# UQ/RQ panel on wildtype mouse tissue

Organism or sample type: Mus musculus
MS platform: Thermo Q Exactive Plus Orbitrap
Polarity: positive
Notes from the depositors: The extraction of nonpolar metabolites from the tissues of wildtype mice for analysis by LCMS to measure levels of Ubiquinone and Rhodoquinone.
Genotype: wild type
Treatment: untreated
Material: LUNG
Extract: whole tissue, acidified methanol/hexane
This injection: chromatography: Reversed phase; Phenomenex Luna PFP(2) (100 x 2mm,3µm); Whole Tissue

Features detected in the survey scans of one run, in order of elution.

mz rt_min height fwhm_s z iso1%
810.615 10.68 1.6e4 3 - -
731.589 10.68 1.9e4 2 - -
832.586 10.69 1.8e4 6 - -
822.605 10.72 1.6e4 1 - -
828.558 10.76 1.6e4 12 - -
832.607 10.77 2.2e4 5 - -
708.506 10.77 2.2e4 19 - -
810.543 10.77 1.7e4 1 - -
705.574 10.77 1.5e4 9 - -
731.593 10.77 2.2e4 3 - -
822.611 10.78 1.9e4 16 - -
787.606 10.78 1.5e4 3 - -
771.563 10.78 2.6e4 15 - -
757.560 10.79 1.7e4 9 - -
810.598 10.80 1.6e4 2 - -
858.524 10.81 1.5e4 43 - -
810.526 10.84 1.6e4 7 - -
820.588 10.85 1.4e4 19 - -
731.589 10.86 2.1e4 10 - -
705.574 10.86 1.5e4 21 - -
787.611 10.86 1.8e4 6 - -
832.608 10.87 1.9e4 11 - -
708.513 10.89 1.9e4 6 1 36
832.587 10.93 1.7e4 2 - -
787.609 10.93 1.6e4 9 - -
772.595 10.93 2.1e4 12 - -
810.599 10.95 1.5e4 8 - -
771.580 10.95 2.2e4 6 - -
804.452 10.98 2.2e4 6 - -
665.463 10.98 1.7e4 8 - -
943.484 10.99 1.6e4 8 - -
708.506 10.99 1.6e4 2 - -
805.451 10.99 2.0e4 8 - -
945.485 10.99 1.5e4 8 - -
832.586 11.00 1.6e4 2 - -
708.513 11.00 1.7e4 1 - -
772.599 11.01 1.8e4 1 - -
944.486 11.01 1.5e4 9 - -
731.590 11.01 1.8e4 3 - -
771.565 11.02 2.0e4 2 - -
731.603 11.02 1.8e4 1 - -
762.598 11.05 1.5e4 2 - -
762.617 11.06 1.8e4 1 - -
834.515 11.06 1.5e4 2 - -
832.610 11.07 2.0e4 7 - -
770.557 11.07 4.2e4 3 - -
858.531 11.08 1.5e4 3 - -
832.587 11.13 1.7e4 2 - -
731.599 11.15 1.9e4 6 - -
770.555 11.15 4.0e4 2 - -
809.597 11.15 1.5e4 5 - -
708.514 11.16 2.1e4 9 - -
770.579 11.16 4.5e4 3 - -
832.587 11.17 1.8e4 2 - -
708.521 11.18 1.9e4 1 - -
771.568 11.18 1.9e4 2 - -
858.521 11.18 1.7e4 11 - -
810.617 11.18 1.5e4 1 - -
731.601 11.19 1.7e4 2 - -
828.547 11.19 1.6e4 1 - -
771.580 11.20 2.0e4 1 - -
789.639 11.20 2.6e4 19 - -
770.556 11.20 4.2e4 3 - -
859.534 11.21 1.7e4 9 - -
810.527 11.21 1.5e4 1 - -
745.557 11.21 1.9e4 2 - -
601.523 11.21 2.6e4 17 - -
708.521 11.21 2.0e4 1 - -
832.609 11.22 2.3e4 5 - -
771.580 11.24 1.9e4 6 - -
770.579 11.25 4.4e4 3 - -
818.590 11.26 2.5e4 12 - -
810.620 11.27 1.7e4 3 - -
858.527 11.27 1.6e4 3 - -
708.514 11.28 2.3e4 3 - -
731.589 11.28 2.1e4 3 - -
731.603 11.28 1.8e4 1 - -
757.564 11.29 1.7e4 24 - -
858.523 11.31 1.8e4 3 - -
789.640 11.31 2.6e4 9 - -
828.548 11.31 1.6e4 3 - -
770.557 11.32 4.1e4 3 - -
681.487 11.33 2.4e4 1 - -
731.600 11.33 1.6e4 2 - -
770.579 11.34 4.4e4 4 - -
832.610 11.34 2.3e4 11 - -
731.589 11.34 2.0e4 6 - -
771.578 11.36 2.0e4 4 - -
773.445 11.36 3.6e4 1 - -
625.393 11.36 3.0e4 1 - -
928.769 11.36 2.7e4 1 - -
669.419 11.36 2.6e4 1 - -
817.466 11.36 2.5e4 1 - -
816.701 11.36 2.0e4 3 - -
713.446 11.36 1.7e4 1 - -
889.574 11.37 1.5e4 12 - -
810.616 11.37 1.8e4 2 - -
770.558 11.38 3.9e4 1 - -
858.531 11.38 1.9e4 1 - -
818.594 11.38 2.3e4 4 - -
828.562 11.38 1.8e4 4 - -
735.571 11.38 1.5e4 17 - -
771.566 11.39 1.6e4 1 - -
832.587 11.40 1.8e4 1 - -
834.516 11.41 1.5e4 3 - -
770.578 11.42 3.8e4 4 - -
810.586 11.42 1.5e4 2 - -
771.580 11.49 1.6e4 3 - -
